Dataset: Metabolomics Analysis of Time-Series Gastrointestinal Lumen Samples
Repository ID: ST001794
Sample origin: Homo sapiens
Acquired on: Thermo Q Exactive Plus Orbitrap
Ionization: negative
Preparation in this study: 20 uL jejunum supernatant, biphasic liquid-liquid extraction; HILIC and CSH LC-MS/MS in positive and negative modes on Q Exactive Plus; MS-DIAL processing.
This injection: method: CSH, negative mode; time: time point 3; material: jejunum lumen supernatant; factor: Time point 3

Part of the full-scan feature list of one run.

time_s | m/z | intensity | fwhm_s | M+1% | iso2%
332 | 449.311 | 2.1e5 | 5 | - | -
332 | 474.362 | 1.8e5 | 2 | - | -
332 | 507.375 | 1.7e5 | 4 | - | -
332 | 1211.750 | 1.4e5 | 3 | - | -
332 | 118.603 | 1.2e5 | 3 | - | -
332 | 212.096 | 2.3e5 | 8 | - | -
332 | 1212.753 | 1.8e5 | 2 | 82 | -
332 | 236.970 | 7.4e4 | 9 | - | -
333 | 213.133 | 1.7e5 | 7 | - | -
333 | 215.081 | 1.4e5 | 10 | - | -
334 | 135.034 | 2.8e5 | 17 | - | -
334 | 256.235 | 2.0e5 | 7 | - | -
335 | 292.890 | 2.0e5 | 26 | - | -
335 | 439.282 | 1.7e5 | 5 | - | -
335 | 804.574 | 1.3e5 | 6 | 36 | -
336 | 233.923 | 1.6e5 | 7 | - | -
336 | 212.045 | 1.1e5 | 5 | - | -
336 | 218.962 | 1.0e5 | 2 | - | -
336 | 226.053 | 9.5e4 | 9 | - | -
336 | 284.990 | 9.4e4 | 4 | - | -
336 | 174.952 | 6.8e5 | 52 | - | -
336 | 230.048 | 1.4e5 | 4 | - | -
336 | 139.005 | 4.8e5 | 4 | - | -
336 | 286.911 | 4.3e5 | 25 | - | -
336 | 445.220 | 3.1e5 | 7 | 17 | 57
336 | 288.908 | 2.5e5 | 25 | - | -
336 | 370.243 | 1.4e5 | 3 | - | -
336 | 394.262 | 1.4e5 | 3 | - | -
336 | 287.910 | 1.0e5 | 2 | - | -
337 | 234.920 | 2.9e5 | 27 | - | -
337 | 325.183 | 1.7e5 | 6 | - | -
337 | 220.019 | 1.6e5 | 6 | - | -
337 | 212.109 | 1.2e5 | 3 | - | -
337 | 212.041 | 1.2e5 | 3 | - | -
337 | 334.106 | 1.1e5 | 10 | - | -
338 | 116.971 | 2.2e5 | 5 | - | -
338 | 264.016 | 9.9e4 | 7 | - | -
339 | 226.090 | 1.0e5 | 2 | - | -
340 | 598.531 | 1.5e5 | 3 | - | -
340 | 582.509 | 4.3e5 | 4 | 46 | -
